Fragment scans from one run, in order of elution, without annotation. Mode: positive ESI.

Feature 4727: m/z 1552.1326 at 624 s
major (above 50% of base peak): 184.0733
minor (below 15%): 124.9998, 760.5850

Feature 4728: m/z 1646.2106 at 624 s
major (above 50% of base peak): 184.0733
minor (below 15%): 125.0000, 810.6005

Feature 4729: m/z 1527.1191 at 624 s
major (above 50% of base peak): 184.0733
minor (below 15%): 124.9999, 185.0768, 734.5698

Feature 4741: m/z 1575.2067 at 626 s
major (above 50% of base peak): 184.0733
moderate (15-50%): 185.0768
minor (below 15%): 125.0000, 186.0778

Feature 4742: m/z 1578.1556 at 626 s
major (above 50% of base peak): 184.0734
minor (below 15%): 125.0000

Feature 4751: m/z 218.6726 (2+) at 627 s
major (above 50% of base peak): 60.9983, 201.0499
moderate (15-50%): 70.5447, 73.8956, 90.1279, 94.6141, 98.7625, 109.9274, 196.6176

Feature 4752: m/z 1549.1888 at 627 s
major (above 50% of base peak): 184.0733
moderate (15-50%): 185.0768
minor (below 15%): 125.0000, 186.0778

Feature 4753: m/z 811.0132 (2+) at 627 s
major (above 50% of base peak): 184.0735
minor (below 15%): 125.0001

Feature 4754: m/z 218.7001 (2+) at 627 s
major (above 50% of base peak): 60.6445, 114.5404, 121.1021, 184.9591, 203.8188

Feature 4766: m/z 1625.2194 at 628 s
major (above 50% of base peak): 184.0733
moderate (15-50%): 185.0768
minor (below 15%): 125.0000, 186.0778

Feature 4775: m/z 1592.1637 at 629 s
major (above 50% of base peak): 184.0733
moderate (15-50%): 146.9817, 649.5167, 782.5665
minor (below 15%): 198.0888, 577.5164, 599.4997, 723.4949, 773.5079, 832.5823

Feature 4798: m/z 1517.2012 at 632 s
major (above 50% of base peak): 184.0734
minor (below 15%): 125.0001

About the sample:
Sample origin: Mus musculus
Mass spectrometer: Thermo Q Exactive HF-X Orbitrap
Method: reversed phase C18 lipidomics, positive/negative switching
Material: liver
Extract: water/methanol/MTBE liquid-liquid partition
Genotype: wild type
Strain: C57BL/6J
Sample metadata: experimental factor(s): p53 +/+
Title: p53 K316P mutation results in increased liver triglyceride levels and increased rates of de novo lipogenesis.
